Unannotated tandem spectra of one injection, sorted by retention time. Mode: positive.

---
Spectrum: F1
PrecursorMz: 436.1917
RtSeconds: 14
MZ: [267.046,365.106,366.109,268.048,367.111,104.991,203.051,269.051,177.015,147.003,219.080,419.212,165.011,275.169,400.170,207.023,204.101,305.086,216.122,119.006,116.991,135.004]
y: [100,99,45,29,17,13,7,7,6,6,5,5,4,4,3,3,3,3,3,3,3,2]

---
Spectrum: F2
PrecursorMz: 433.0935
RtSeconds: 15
MZ: [365.106,267.046,366.108,203.052,138.052,160.034,147.003,140.069,268.048,214.005,379.125,305.084,104.994,177.012,367.106,145.053,165.015,189.013,347.098,90.055]
y: [100,59,17,8,8,6,5,5,5,4,4,4,4,4,3,3,3,3,2,2]

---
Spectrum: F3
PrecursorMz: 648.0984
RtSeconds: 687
MZ: [648.102,645.546,646.550,438.280,365.115,383.307]
y: [100,36,27,7,6,6]

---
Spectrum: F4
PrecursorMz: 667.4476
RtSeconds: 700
MZ: [667.446,438.286,417.242,365.108,135.000]
y: [100,10,6,6,5]

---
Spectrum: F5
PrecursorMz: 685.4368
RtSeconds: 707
MZ: [685.436]
y: [100]

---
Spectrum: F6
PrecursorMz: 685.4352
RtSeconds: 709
MZ: [685.435,685.264]
y: [100,1]

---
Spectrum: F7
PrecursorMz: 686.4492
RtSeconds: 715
MZ: [686.450,649.426,394.745,533.328,671.120,683.440]
y: [100,9,6,6,6,5]

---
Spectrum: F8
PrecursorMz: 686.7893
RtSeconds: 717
MZ: [686.794,559.510,452.284,684.451]
y: [100,7,7,5]

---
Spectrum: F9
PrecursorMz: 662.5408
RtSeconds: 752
MZ: [662.541,383.317,405.298,551.507,573.487,377.261,411.345,355.292,552.497]
y: [100,43,31,27,19,11,9,9,7]

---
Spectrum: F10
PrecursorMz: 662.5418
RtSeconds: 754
MZ: [662.539,551.502,383.316,405.297,384.318,573.500,406.301,552.502,355.278]
y: [100,51,46,36,20,15,15,12,9]

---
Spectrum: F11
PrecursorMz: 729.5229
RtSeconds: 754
MZ: [661.538,662.539,551.503,685.428,383.317,663.546,726.152,573.493,726.831,725.826,727.977]
y: [100,47,12,11,9,8,7,5,5,5,4]

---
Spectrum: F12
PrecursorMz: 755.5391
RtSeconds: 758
MZ: [687.553,688.553,689.562,383.317,409.332,599.500,577.529,578.520,431.310]
y: [100,43,12,8,7,7,5,5,4]

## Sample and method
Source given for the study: food metagenome
Instrument: maXis
Preparation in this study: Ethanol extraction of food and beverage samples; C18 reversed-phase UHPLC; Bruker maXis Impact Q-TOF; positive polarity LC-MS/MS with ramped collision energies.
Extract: ethanol
Material: food and beverage
Method: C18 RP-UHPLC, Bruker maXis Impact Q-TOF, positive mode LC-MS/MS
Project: Global Foodomics dataset 3500
